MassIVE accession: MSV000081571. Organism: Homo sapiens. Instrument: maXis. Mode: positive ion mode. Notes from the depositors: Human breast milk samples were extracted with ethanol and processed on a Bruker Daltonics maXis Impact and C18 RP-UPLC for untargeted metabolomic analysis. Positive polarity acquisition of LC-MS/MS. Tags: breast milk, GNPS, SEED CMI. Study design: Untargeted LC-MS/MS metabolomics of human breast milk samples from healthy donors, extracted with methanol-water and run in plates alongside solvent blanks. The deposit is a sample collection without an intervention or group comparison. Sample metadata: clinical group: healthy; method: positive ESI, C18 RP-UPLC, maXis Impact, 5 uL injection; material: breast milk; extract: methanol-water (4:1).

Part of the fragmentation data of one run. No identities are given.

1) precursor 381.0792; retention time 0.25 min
138.0552; 0.015
203.0365; 0.019
204.0897; 0.019
245.0599; 0.017
381.0783; 1.000

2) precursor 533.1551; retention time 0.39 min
182.0333; 0.154
191.0388; 0.368
200.0438; 0.259
242.0543; 0.053
251.0601; 0.043
254.0548; 0.034
261.0287; 0.112
263.0585; 0.222
272.0649; 0.414
273.0675; 0.042
279.0385; 0.085
281.0700; 0.220
321.0496; 0.158
332.0861; 0.034
344.0844; 0.104
353.0917; 0.440
354.0910; 0.039
362.0963; 1.000
363.0564; 0.040
363.0965; 0.095
364.0963; 0.035
381.0677; 0.037

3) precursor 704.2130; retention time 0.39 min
145.0492; 0.047
163.0598; 0.148
325.1127; 0.060
353.0912; 0.048
362.0971; 0.344
365.1057; 1.000
366.1090; 0.068

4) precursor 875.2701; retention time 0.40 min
353.0936; 0.034
362.0968; 1.000
363.0993; 0.087
533.1539; 0.139
533.6561; 0.054

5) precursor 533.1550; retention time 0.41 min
182.0333; 0.245
191.0385; 0.552
200.0441; 0.265
242.0563; 0.056
261.0277; 0.087
263.0608; 0.217
272.0649; 0.491
273.0630; 0.036
279.0385; 0.149
281.0702; 0.257
321.0499; 0.168
323.0797; 0.034
344.0861; 0.147
353.0912; 0.436
354.0956; 0.035
362.0965; 1.000
363.0633; 0.043
363.0992; 0.058
381.0695; 0.060

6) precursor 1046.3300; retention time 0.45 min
325.1129; 0.056
343.1231; 0.051
362.0971; 1.000
363.1005; 0.076
365.1053; 0.154
533.1544; 0.422
533.6561; 0.159
534.1553; 0.052

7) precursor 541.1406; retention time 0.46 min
97.0301; 0.090
127.0364; 0.287
163.0603; 0.157
198.9717; 0.242
202.9675; 0.095
216.9818; 0.123
229.9799; 0.075
230.9934; 0.085
232.9886; 0.083
234.9921; 0.200
239.0042; 0.069
271.0471; 0.138
277.0011; 1.000
278.0083; 0.102
278.9949; 0.101
280.0475; 0.102
281.0627; 0.088
288.9987; 0.440
295.0119; 0.261
301.0048; 0.174
319.0220; 0.073
325.2116; 0.072
335.0360; 0.074
337.0208; 0.405
361.0438; 0.088
370.0782; 0.143
379.0331; 0.438
397.0412; 0.634

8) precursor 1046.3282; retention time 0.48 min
163.0606; 0.051
325.1092; 0.049
343.1228; 0.035
362.0964; 1.000
363.1007; 0.070
365.1063; 0.127
533.1539; 0.415
533.6551; 0.142
534.1541; 0.044

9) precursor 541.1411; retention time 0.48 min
85.0257; 0.068
97.0266; 0.054
127.0369; 0.072
145.0504; 0.151
198.9701; 0.054
210.9694; 0.112
216.9783; 0.080
234.9893; 0.114
277.0004; 1.000
278.0040; 0.097
279.0002; 0.069
280.9926; 0.053
289.0055; 0.081
295.0066; 0.107
296.0218; 0.068
300.9998; 0.065
307.0064; 0.070
337.0234; 0.132
338.0173; 0.066
353.0787; 0.060
362.0871; 0.053
365.1138; 0.049
379.0317; 0.248
397.0421; 0.483
398.0528; 0.055
399.0450; 0.089
415.0512; 0.054
439.0553; 0.050

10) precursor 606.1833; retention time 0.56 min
85.0290; 0.040
124.0865; 0.038
145.0527; 0.043
164.0448; 0.039
182.0329; 0.054
191.0394; 0.090
200.0435; 0.214
209.0489; 0.072
228.0593; 0.040
234.0555; 0.037
255.0684; 0.089
261.0303; 0.071
263.0598; 0.077
264.0674; 0.201
272.0628; 0.153
281.0707; 0.212
282.0724; 0.036
302.0867; 0.035
321.0496; 0.047
332.1005; 0.067
344.0898; 0.072
353.0916; 0.383
362.0971; 1.000
363.1231; 0.035
364.0932; 0.071
365.1049; 0.059
406.1263; 0.063
435.1326; 0.199

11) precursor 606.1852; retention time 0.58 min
91.0389; 0.044
176.0335; 0.052
182.0317; 0.117
191.0385; 0.138
200.0420; 0.131
236.0608; 0.063
242.0588; 0.044
261.0251; 0.047
261.0572; 0.040
263.0587; 0.318
264.0659; 0.386
265.0720; 0.075
266.1738; 0.044
272.0622; 0.249
279.0444; 0.070
281.0675; 0.070
302.0715; 0.050
321.0612; 0.086
323.0797; 0.041
332.0800; 0.044
333.0579; 0.045
345.0884; 0.139
353.0898; 0.438
354.0936; 0.044
362.0967; 1.000
363.1063; 0.152
365.1036; 0.075
435.1231; 0.208

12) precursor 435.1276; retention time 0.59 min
98.9778; 0.130
111.0421; 0.078
170.0338; 0.110
170.9955; 0.075
173.0304; 0.114
177.0083; 0.137
182.0352; 0.109
185.0165; 0.077
187.9887; 0.095
189.0035; 0.144
189.0431; 0.071
191.0380; 1.000
191.8261; 0.072
200.0477; 0.357
219.0121; 0.086
242.0553; 0.100
261.0276; 0.165
262.0312; 0.090
263.0595; 0.163
264.0717; 0.141
272.0648; 0.270
279.0393; 0.363
281.0733; 0.158
322.0600; 0.075
353.0908; 0.209
354.0988; 0.084
362.0967; 0.268
381.0751; 0.082

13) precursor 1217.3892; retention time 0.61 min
163.0602; 0.057
325.1106; 0.032
343.1226; 0.083
360.1445; 0.048
362.0972; 1.000
363.0957; 0.090
365.1031; 0.067
533.1553; 0.964
533.6570; 0.444
534.1562; 0.129
704.2109; 0.094
704.7147; 0.051
876.2905; 0.048

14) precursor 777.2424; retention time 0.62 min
264.0652; 0.107
272.0669; 0.065
273.0735; 0.065
302.0088; 0.037
325.1062; 0.036
337.0203; 0.053
353.0887; 0.137
362.0967; 1.000
363.0937; 0.045
426.1219; 0.065
433.0174; 0.075
434.0416; 0.040
435.0186; 0.041
435.1260; 0.575
436.0280; 0.034
436.1269; 0.175

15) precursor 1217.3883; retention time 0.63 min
163.0579; 0.057
325.1125; 0.071
343.1262; 0.046
360.1483; 0.052
362.0972; 1.000
363.0990; 0.072
364.0913; 0.052
365.1066; 0.109
533.1552; 0.703
533.6547; 0.263
534.1563; 0.140
704.2116; 0.113
704.7111; 0.061
705.2126; 0.032
876.2891; 0.049

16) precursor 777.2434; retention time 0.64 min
264.0676; 0.154
272.0657; 0.032
273.0744; 0.064
277.0068; 0.071
353.0902; 0.076
362.0968; 1.000
363.1039; 0.055
365.1093; 0.044
397.0406; 0.069
433.0158; 0.124
435.1271; 0.543
436.1330; 0.041

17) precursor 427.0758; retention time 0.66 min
146.9960; 0.047
153.0070; 0.084
159.0014; 0.062
161.0082; 0.076
170.9977; 0.112
177.0078; 0.115
189.0071; 0.299
191.0394; 0.083
195.0167; 0.073
201.0120; 0.094
201.0417; 0.057
203.0273; 0.127
213.0045; 0.145
219.0224; 0.093
237.0298; 0.197
243.0198; 0.048
261.0282; 0.676
273.0829; 0.057
279.0392; 1.000
279.0767; 0.053
280.0488; 0.053
297.0547; 0.046
307.0402; 0.041
312.0399; 0.050
321.0556; 0.093
353.0927; 0.050
359.1865; 0.043
362.0988; 0.040

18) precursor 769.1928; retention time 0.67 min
204.0859; 0.065
231.0358; 0.043
261.0284; 0.339
279.0400; 0.446
280.0457; 0.062
281.0479; 0.048
321.0494; 0.619
322.0520; 0.053
333.0411; 0.052
349.0901; 0.048
354.1050; 0.084
362.0956; 0.049
366.0984; 0.045
370.0749; 0.046
393.0755; 0.149
427.0755; 0.729
427.1277; 0.051
428.0793; 0.094
441.1000; 0.108
442.0988; 0.054
483.1016; 1.000
484.1040; 0.154
485.0863; 0.055
543.1161; 0.043
603.1396; 0.535
604.1417; 0.153
622.0185; 0.295
623.0282; 0.064

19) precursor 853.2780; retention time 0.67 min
168.0652; 0.048
186.0730; 0.055
204.0887; 0.152
205.0889; 0.037
337.0863; 0.051
362.0980; 0.070
365.1070; 0.146
366.1367; 0.065
367.1323; 0.037
435.1284; 0.060
508.1553; 0.038
509.1667; 0.031
511.1646; 1.000
512.1713; 0.227
513.1668; 0.043

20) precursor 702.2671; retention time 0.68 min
145.0507; 0.081
163.0601; 0.327
263.0600; 0.056
272.0654; 0.104
281.0730; 0.058
325.1138; 0.124
343.1237; 0.044
353.0922; 0.157
362.0969; 1.000
363.1019; 0.056
365.1059; 0.103

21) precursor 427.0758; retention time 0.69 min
110.9720; 0.053
138.0571; 0.068
155.0261; 0.056
161.0101; 0.102
170.0340; 0.062
170.9950; 0.213
177.0059; 0.092
179.0241; 0.075
185.0117; 0.064
189.0095; 0.125
191.0372; 0.079
195.0159; 0.062
201.0115; 0.178
203.0271; 0.130
213.0035; 0.097
219.0162; 0.144
237.0303; 0.119
261.0291; 0.768
262.0341; 0.079
263.0548; 0.060
279.0380; 1.000
280.0409; 0.056
281.0434; 0.130
297.0522; 0.070
307.0427; 0.056
321.0490; 0.084
327.1693; 0.058
362.0976; 0.056

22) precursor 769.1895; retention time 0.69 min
261.0290; 0.178
279.0376; 0.401
304.8844; 0.051
309.0575; 0.045
321.0509; 0.646
321.0935; 0.050
322.0480; 0.081
347.0888; 0.044
362.1135; 0.068
368.1246; 0.046
393.0724; 0.254
395.0911; 0.049
427.0750; 0.721
428.0761; 0.084
429.0827; 0.081
431.0881; 0.068
441.1019; 0.099
442.1021; 0.048
445.0795; 0.062
483.1037; 1.000
484.1076; 0.155
485.1059; 0.089
567.1139; 0.045
603.1431; 0.640
603.3711; 0.044
604.1412; 0.060
622.0194; 0.216
623.0369; 0.086

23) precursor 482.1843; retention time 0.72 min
131.0120; 0.070
140.0686; 1.000
141.0769; 0.170
177.0104; 0.093
189.0160; 0.141
192.9762; 0.057
201.0049; 0.055
204.9977; 0.062
206.9751; 0.065
225.0448; 0.062
226.0400; 0.065
243.0485; 0.049
246.9936; 0.057
259.0453; 0.051
261.0219; 0.062
262.0427; 0.050
279.0359; 0.086
301.9610; 0.065
304.0015; 0.064
307.0593; 0.052
310.7267; 0.054
331.0584; 0.070
362.0998; 0.062
423.0724; 0.055

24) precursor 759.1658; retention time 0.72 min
163.0592; 0.100
172.0705; 0.049
212.9972; 0.055
261.0295; 0.223
279.0358; 0.374
281.0481; 0.048
291.0365; 0.051
297.0456; 0.058
321.0508; 0.813
322.0574; 0.099
362.0946; 0.085
366.1502; 0.050
393.1729; 0.049
417.0459; 0.310
418.0605; 0.089
419.0086; 0.049
419.0429; 0.171
435.0580; 0.214
436.0491; 0.097
437.0546; 0.156
457.5274; 0.065
483.0989; 1.000
484.1069; 0.364
485.1150; 0.058
544.1203; 0.081
547.9963; 0.049
603.1450; 0.576
604.1620; 0.090

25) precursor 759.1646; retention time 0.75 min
237.0278; 0.048
261.0266; 0.321
279.0367; 0.454
280.0404; 0.068
291.0420; 0.058
321.0501; 0.561
322.0519; 0.055
362.0925; 0.133
366.1041; 0.052
370.0499; 0.048
375.0544; 0.047
381.0711; 0.051
393.0703; 0.096
417.0464; 0.291
418.0519; 0.078
419.0503; 0.100
435.0577; 0.616
435.1278; 0.066
436.0677; 0.090
437.0543; 0.102
441.0892; 0.148
483.1008; 1.000
484.1103; 0.142
485.1077; 0.110
543.1227; 0.059
603.1409; 0.515
604.1522; 0.081
605.1509; 0.076

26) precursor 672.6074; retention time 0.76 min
146.0234; 0.056
155.0305; 0.052
191.0378; 0.271
200.0438; 0.191
209.0477; 0.071
245.0603; 0.056
251.0634; 0.083
261.0273; 0.114
263.0585; 0.134
272.0662; 0.280
273.0746; 0.068
279.0366; 0.050
281.0681; 0.044
291.0309; 0.049
318.9791; 0.045
321.0483; 0.108
323.0812; 0.097
344.0864; 0.105
353.0901; 0.516
362.0945; 1.000
363.0992; 0.092
381.0691; 0.079
414.9526; 0.059
434.9956; 0.045
459.1046; 0.045
483.1097; 0.067
552.1273; 0.046
622.0273; 0.125

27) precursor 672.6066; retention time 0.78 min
85.0298; 0.049
97.0279; 0.055
191.0395; 0.307
200.0433; 0.116
209.0457; 0.047
220.0330; 0.049
245.0517; 0.065
261.0268; 0.161
263.0597; 0.243
272.0647; 0.432
279.0413; 0.148
280.0418; 0.051
281.0150; 0.049
281.0702; 0.188
286.0366; 0.043
295.0608; 0.051
321.0473; 0.103
332.0877; 0.042
344.0891; 0.206
353.0914; 0.555
362.0949; 1.000
363.1010; 0.080
381.0724; 0.114
408.4043; 0.047
441.0782; 0.044
450.0512; 0.044
483.1003; 0.052
622.0356; 0.089

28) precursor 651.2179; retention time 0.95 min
185.0519; 0.070
222.8980; 0.049
253.0540; 0.045
258.1325; 0.063
261.0262; 0.128
295.9663; 0.068
334.9673; 0.049
337.1069; 1.000
338.1071; 0.239
338.1772; 0.097
339.1346; 0.043
349.0726; 0.058
362.1127; 0.057
364.9413; 0.047
394.0764; 0.044
400.0200; 0.070
409.0454; 0.053
418.8583; 0.054
441.0988; 0.057
454.9733; 0.075
553.1437; 0.048
602.0284; 0.094

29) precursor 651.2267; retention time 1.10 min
157.9637; 0.051
262.9516; 0.054
269.0125; 0.047
280.9586; 0.052
292.0303; 0.061
337.1054; 1.000
338.1111; 0.251
339.1156; 0.119
367.4331; 0.058
371.9693; 0.075
386.8901; 0.052
386.9619; 0.064
388.9191; 0.050
442.5420; 0.068
457.0036; 0.047
483.1825; 0.067
491.9442; 0.052
502.9750; 0.057
523.6794; 0.060
526.2794; 0.057
539.1964; 0.060
559.1592; 0.048
622.0421; 0.076

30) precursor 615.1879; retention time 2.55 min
192.0234; 0.034
301.0750; 0.146
302.0764; 0.037
337.1032; 1.000
338.1091; 0.306

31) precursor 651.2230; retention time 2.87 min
225.0233; 0.052
267.9534; 0.052
327.2263; 0.053
337.1066; 1.000
338.1109; 0.114
339.1053; 0.051
352.9631; 0.082
361.1960; 0.060
368.4494; 0.050
369.2628; 0.057
384.0950; 0.059
428.8922; 0.049
429.4385; 0.077
446.0337; 0.053
497.0642; 0.062
506.8610; 0.059
516.9073; 0.052
532.4854; 0.052
534.9995; 0.050
562.9802; 0.066
602.0153; 0.082
609.2653; 0.058
622.0294; 0.166
642.0038; 0.054

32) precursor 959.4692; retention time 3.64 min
171.1124; 0.056
183.1495; 0.168
183.1904; 0.087
184.1569; 0.052
189.1208; 0.102
190.0959; 0.073
211.1431; 0.348
252.0963; 0.050
286.1780; 1.000
287.1812; 0.193
322.6601; 0.056
337.1024; 0.065
378.6729; 0.048
383.2382; 0.053
497.1845; 0.049
546.8068; 0.054
573.2688; 0.060
649.9691; 0.060
740.2984; 0.052
763.3521; 0.059
794.0097; 0.059
824.4373; 0.050
826.1289; 0.055
830.7249; 0.053
858.4085; 0.079
858.8947; 0.098
910.8588; 0.053
914.3917; 0.056

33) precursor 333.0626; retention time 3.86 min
105.0344; 0.637
105.0614; 0.063
149.0601; 1.000
150.0649; 0.103
156.0721; 0.054
177.0566; 0.054
195.9855; 0.053
197.0174; 0.054
209.0661; 0.074
216.9990; 0.071
229.0700; 0.060
235.0142; 0.049
236.9787; 0.049
247.1076; 0.060
254.9995; 0.050
260.9404; 0.082
264.0661; 0.056
277.1994; 0.053
278.9438; 0.061
279.1792; 0.053
306.0713; 0.059
307.9911; 0.053
311.0917; 0.073
312.9158; 0.071
314.2094; 0.062
317.1737; 0.049
331.2127; 0.217
333.0598; 0.703

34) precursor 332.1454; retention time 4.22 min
84.0533; 0.071
105.0332; 0.437
106.0383; 0.088
110.9731; 0.074
134.9766; 0.076
144.9825; 0.059
149.0123; 0.058
149.0613; 1.000
150.0643; 0.070
164.9904; 0.079
168.9809; 0.054
182.9929; 0.065
184.9929; 0.056
186.1265; 0.052
189.0419; 0.085
191.0507; 0.051
198.9159; 0.051
219.9232; 0.054
247.0879; 0.064
258.1463; 0.055
268.0222; 0.066
275.0783; 0.050
275.1555; 0.058
286.9542; 0.050
295.2001; 0.053
321.2111; 0.054

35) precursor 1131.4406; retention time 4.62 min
86.1001; 0.267
169.1323; 0.408
183.1500; 1.000
185.1659; 0.431
197.1277; 0.729
211.1456; 0.650
213.1579; 0.755
280.1666; 0.587
298.1758; 0.487
310.2134; 0.637
311.2138; 0.356
325.1874; 0.427
354.1762; 0.315
365.2112; 0.333
395.3008; 0.278
408.2236; 0.331
423.2986; 0.636
426.2344; 0.658
453.2457; 0.620
552.3179; 0.686
572.3271; 0.470
572.8291; 0.348
577.3066; 0.425
636.3679; 0.271
729.4037; 0.488
740.3707; 0.274
862.4797; 0.491
863.4826; 0.393

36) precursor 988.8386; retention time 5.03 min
84.0457; 0.237
129.0993; 0.188
136.0747; 0.295
138.0605; 0.196
183.1501; 0.415
197.1299; 0.214
198.1281; 0.248
211.1475; 0.298
212.1404; 0.177
226.1183; 1.000
226.1538; 0.256
233.1269; 0.248
257.1221; 0.221
295.1801; 0.205
323.1771; 0.244
327.1689; 0.262
339.2072; 0.203
354.1796; 0.390
415.2493; 0.205
422.2434; 0.181
436.2566; 0.246
507.2205; 0.188
511.2878; 0.371
552.3152; 0.196
598.3051; 0.257
614.2968; 0.188
624.3658; 0.214
753.4333; 0.194

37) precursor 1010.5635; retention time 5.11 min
110.0723; 0.145
115.0854; 0.143
136.0733; 0.170
181.0985; 0.170
183.1476; 0.438
198.1241; 0.165
211.1444; 0.440
226.1197; 1.000
257.1233; 0.135
282.1792; 0.173
294.1819; 0.137
295.1821; 0.130
323.1711; 0.137
324.1766; 0.157
325.1898; 0.194
336.1764; 0.191
342.1797; 0.178
354.1729; 0.174
436.2564; 0.120
453.2447; 0.216
504.7874; 0.131
507.2202; 0.131
511.2847; 0.137
598.2982; 0.172
624.3736; 0.359
625.3766; 0.119
697.3663; 0.187
721.4300; 0.134

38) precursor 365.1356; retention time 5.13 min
183.0681; 0.111
201.0805; 0.115
219.0892; 0.260
220.0927; 0.038
237.0995; 1.000
238.1040; 0.162
255.1137; 0.115

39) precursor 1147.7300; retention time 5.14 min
183.1489; 0.493
197.1305; 0.194
203.1199; 0.591
211.1420; 0.358
226.1185; 1.000
226.1588; 0.188
227.1198; 0.247
231.1129; 0.209
242.1474; 0.239
310.2108; 0.260
323.1747; 0.369
339.2003; 0.254
422.2417; 0.175
436.2582; 0.674
453.2374; 0.220
470.2441; 0.262
511.2843; 0.239
525.3331; 0.181
598.3052; 0.306
624.3693; 0.240
666.3549; 0.192
697.3660; 0.251
836.5275; 0.253
862.4850; 0.270
1059.6194; 0.243
1060.6202; 0.259
1143.6489; 0.208
1144.6420; 0.244

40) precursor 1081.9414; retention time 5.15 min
110.0699; 0.218
120.0820; 0.194
155.1195; 0.412
169.1333; 0.206
183.1488; 0.562
203.1210; 0.390
205.1184; 0.186
211.1427; 0.584
226.1181; 1.000
226.1559; 0.197
231.1166; 0.211
242.1512; 0.179
310.2189; 0.256
323.1718; 0.394
327.1660; 0.207
426.2461; 0.195
436.2575; 0.206
441.2629; 0.180
453.2516; 0.271
464.2237; 0.199
511.2912; 0.271
598.2971; 0.274
624.3764; 0.180
697.3640; 0.180
698.3710; 0.175
903.4996; 0.172
1059.6339; 0.204
1060.6141; 0.179

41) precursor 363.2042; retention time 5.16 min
183.0688; 0.073
201.0793; 0.031
219.0896; 0.239
237.1004; 1.000
238.1014; 0.093
255.1098; 0.126
279.1266; 0.034

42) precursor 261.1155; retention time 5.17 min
93.9752; 0.053
149.0040; 0.055
167.0205; 0.098
176.9033; 0.057
183.0711; 0.076
197.0117; 0.059
201.0813; 0.146
212.0574; 0.053
219.0916; 0.496
221.0935; 0.062
222.1227; 0.059
228.7760; 0.056
231.2565; 0.055
237.1001; 1.000
238.1029; 0.060
250.9547; 0.069

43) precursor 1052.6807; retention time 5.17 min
155.1172; 0.259
169.1352; 0.155
183.1487; 0.469
197.1273; 0.247
198.1225; 0.198
203.1209; 0.551
211.1441; 0.530
226.1182; 1.000
227.1222; 0.171
231.1163; 0.138
280.1657; 0.143
310.2125; 0.161
323.1719; 0.439
327.1700; 0.168
339.2024; 0.219
354.1763; 0.306
426.2366; 0.137
436.2538; 0.426
438.3087; 0.160
440.2477; 0.156
453.2429; 0.134
470.2426; 0.173
507.2224; 0.165
511.2856; 0.257
598.3052; 0.210
624.3700; 0.324
836.5253; 0.161
862.4811; 0.176

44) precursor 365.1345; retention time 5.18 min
105.0292; 0.037
138.9898; 0.046
143.0777; 0.038
165.0129; 0.033
183.0707; 0.031
185.0143; 0.045
190.9608; 0.034
201.0794; 0.078
207.0523; 0.038
217.0704; 0.053
219.0245; 0.039
219.0890; 0.326
221.0974; 0.037
226.0972; 0.040
233.9707; 0.030
237.1010; 1.000
238.1115; 0.131
239.0892; 0.045
241.0647; 0.034
242.1138; 0.030
244.1322; 0.031
247.0874; 0.041
250.9246; 0.041
252.9318; 0.040
275.1220; 0.037

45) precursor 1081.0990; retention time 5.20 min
169.1362; 0.248
183.1505; 0.491
197.1340; 0.210
198.1233; 0.149
200.1402; 0.215
203.1203; 0.269
211.1423; 0.531
226.1199; 1.000
233.1341; 0.196
323.1777; 0.255
327.1663; 0.239
339.1976; 0.210
364.2354; 0.174
397.2287; 0.167
426.2283; 0.183
436.2547; 0.179
436.2829; 0.175
487.2685; 0.145
507.2302; 0.173
511.2792; 0.215
525.3420; 0.153
598.3100; 0.215
624.3884; 0.189
697.3892; 0.148
727.3777; 0.156
762.4174; 0.160
903.5118; 0.160
946.5277; 0.157

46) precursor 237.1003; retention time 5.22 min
84.9634; 0.072
103.0660; 0.071
120.0775; 0.057
130.9985; 0.091
146.9998; 0.079
148.9255; 0.065
163.0240; 0.058
173.0118; 0.050
176.0233; 0.054
183.0730; 0.102
190.9947; 0.060
192.8805; 0.057
196.0710; 0.072
201.0810; 0.254
219.0883; 0.718
237.1003; 1.000

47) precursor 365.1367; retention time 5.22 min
130.9986; 0.060
136.0517; 0.060
151.0029; 0.066
188.0683; 0.065
195.9814; 0.076
201.0065; 0.050
201.0863; 0.052
203.0602; 0.068
204.9162; 0.080
219.0147; 0.061
219.0899; 0.166
230.0299; 0.064
233.0634; 0.049
237.1012; 1.000
237.1782; 0.049
243.1022; 0.047
255.1102; 0.137
258.9024; 0.050
263.0703; 0.067
309.1709; 0.047
311.8670; 0.051
357.0165; 0.055

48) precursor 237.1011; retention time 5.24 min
92.0505; 0.057
98.9717; 0.045
105.0602; 0.059
112.9895; 0.046
128.0017; 0.067
128.0609; 0.050
128.9857; 0.119
129.0314; 0.074
131.0014; 0.047
146.9935; 0.045
148.0830; 0.058
158.9947; 0.048
168.9681; 0.055
177.0480; 0.049
178.1276; 0.047
183.0664; 0.159
193.0356; 0.058
194.0592; 0.050
201.0781; 0.083
202.0842; 0.047
215.0239; 0.049
219.0911; 0.229
220.9216; 0.044
223.0807; 0.049
237.0989; 1.000

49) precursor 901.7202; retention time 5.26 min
110.0707; 0.235
136.0752; 0.277
169.1321; 0.345
183.1479; 0.513
197.1310; 0.192
198.1247; 0.306
211.1428; 0.536
217.1338; 0.252
226.1177; 1.000
227.1172; 0.214
233.1261; 0.261
243.1476; 0.174
245.1271; 0.189
268.1685; 0.237
323.1661; 0.268
325.1917; 0.194
339.2024; 0.234
340.1626; 0.212
354.1741; 0.420
355.1780; 0.202
436.2572; 0.277
453.2406; 0.320
507.2163; 0.206
511.2873; 0.239
583.3217; 0.176
624.3727; 0.316
625.3704; 0.172
697.3693; 0.178

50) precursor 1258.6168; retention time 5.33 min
169.0989; 0.162
183.1498; 0.471
197.1280; 0.138
198.1239; 0.172
211.1447; 0.577
226.1185; 1.000
227.1243; 0.141
268.1629; 0.338
282.1758; 0.146
323.1689; 0.174
339.1995; 0.141
354.1769; 0.137
363.1592; 0.168
367.2343; 0.188
408.2589; 0.219
410.2411; 0.385
422.2410; 0.179
436.2563; 0.395
470.2342; 0.139
511.2867; 0.136
549.3262; 0.146
552.3171; 0.179
572.8255; 0.140
578.2915; 0.145
598.2946; 0.237
624.3740; 0.157
911.5020; 0.215
1143.6664; 0.159

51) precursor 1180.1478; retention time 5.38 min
84.0427; 0.170
120.0807; 0.154
169.0953; 0.150
169.1319; 0.291
183.1491; 0.466
198.1227; 0.284
211.1459; 0.579
226.1184; 1.000
228.1308; 0.152
252.1078; 0.165
268.1636; 0.211
309.1585; 0.183
318.1409; 0.152
323.1691; 0.307
327.1669; 0.162
340.1605; 0.162
354.1806; 0.233
367.2376; 0.252
408.2248; 0.173
410.2391; 0.193
436.2528; 0.460
480.3242; 0.175
511.2859; 0.205
566.3318; 0.170
578.3003; 0.160
598.2975; 0.156
624.3675; 0.220
911.5035; 0.282
